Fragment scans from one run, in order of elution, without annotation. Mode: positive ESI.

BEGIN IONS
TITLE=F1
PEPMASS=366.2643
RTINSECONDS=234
366.269 54
350.257 5
349.257 22
348.254 100
297.674 4
280.201 5
243.105 3
212.122 4
210.111 7
185.079 4
170.080 16
147.118 3
137.131 4
102.047 3
END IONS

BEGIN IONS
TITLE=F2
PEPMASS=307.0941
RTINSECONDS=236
307.094 100
305.153 6
305.136 5
267.057 3
263.085 4
258.081 3
245.138 3
245.076 6
237.102 2
227.060 3
209.051 2
195.119 3
144.006 3
127.072 3
END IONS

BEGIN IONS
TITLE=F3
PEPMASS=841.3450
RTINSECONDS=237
841.343 100
839.550 1
839.443 1
839.346 1
783.325 2
782.326 4
781.321 15
722.302 1
721.305 4
661.279 1
601.257 2
461.224 1
339.195 3
167.085 1
END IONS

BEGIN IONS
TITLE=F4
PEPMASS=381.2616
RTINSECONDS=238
381.261 100
379.257 4
379.203 6
379.118 19
362.225 2
305.176 7
261.129 2
261.102 2
249.183 2
206.986 3
201.076 2
200.114 2
141.125 3
107.048 2
END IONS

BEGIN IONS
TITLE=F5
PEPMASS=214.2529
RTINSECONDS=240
214.253 100
150.063 3
127.072 4
END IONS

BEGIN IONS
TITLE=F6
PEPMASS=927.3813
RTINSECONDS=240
927.383 100
869.359 2
868.365 4
867.359 15
807.343 5
747.325 3
687.301 3
511.246 2
437.197 3
371.325 2
366.215 2
365.207 2
316.285 2
268.261 2
END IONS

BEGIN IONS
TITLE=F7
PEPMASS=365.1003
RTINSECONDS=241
365.100 100
363.219 15
363.175 8
363.121 7
354.194 7
348.252 10
268.263 8
237.050 11
212.128 8
207.137 7
199.000 7
180.989 31
179.100 7
134.981 7
END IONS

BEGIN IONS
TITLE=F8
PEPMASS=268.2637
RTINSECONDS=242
268.264 100
248.126 2
245.125 2
232.214 2
231.139 2
225.112 2
221.036 2
189.100 2
185.124 2
163.108 2
155.049 2
149.097 2
109.101 2
97.089 2
END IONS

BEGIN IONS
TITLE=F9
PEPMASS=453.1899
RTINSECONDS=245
453.192 100
451.306 4
451.267 13
451.161 4
450.325 5
443.776 4
419.272 4
409.251 4
373.270 4
351.185 4
277.222 4
157.096 4
133.104 4
125.021 4
END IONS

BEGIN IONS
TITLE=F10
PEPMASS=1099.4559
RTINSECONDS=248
1099.454 100
1095.462 2
1076.649 3
1040.416 2
1039.436 7
979.420 4
920.393 3
919.417 2
622.026 2
619.269 2
602.812 2
575.324 2
227.143 2
209.116 2
END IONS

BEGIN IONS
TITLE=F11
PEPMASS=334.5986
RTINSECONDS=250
285.068 4
273.081 4
267.053 4
215.022 5
197.012 9
179.002 3
160.991 5
151.065 4
150.061 40
149.057 100
105.031 23
END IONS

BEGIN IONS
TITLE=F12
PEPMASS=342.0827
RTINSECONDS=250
342.082 17
340.115 9
284.030 11
283.027 100
281.026 8
265.016 20
239.002 19
212.983 8
194.978 6
163.076 7
150.062 10
149.058 89
106.035 7
105.030 82
END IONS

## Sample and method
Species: Homo sapiens
Mass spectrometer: maXis
Study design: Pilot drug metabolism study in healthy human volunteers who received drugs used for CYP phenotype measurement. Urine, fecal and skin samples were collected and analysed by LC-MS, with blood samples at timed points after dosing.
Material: skin
Clinical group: healthy
Study: DrugMetabolism
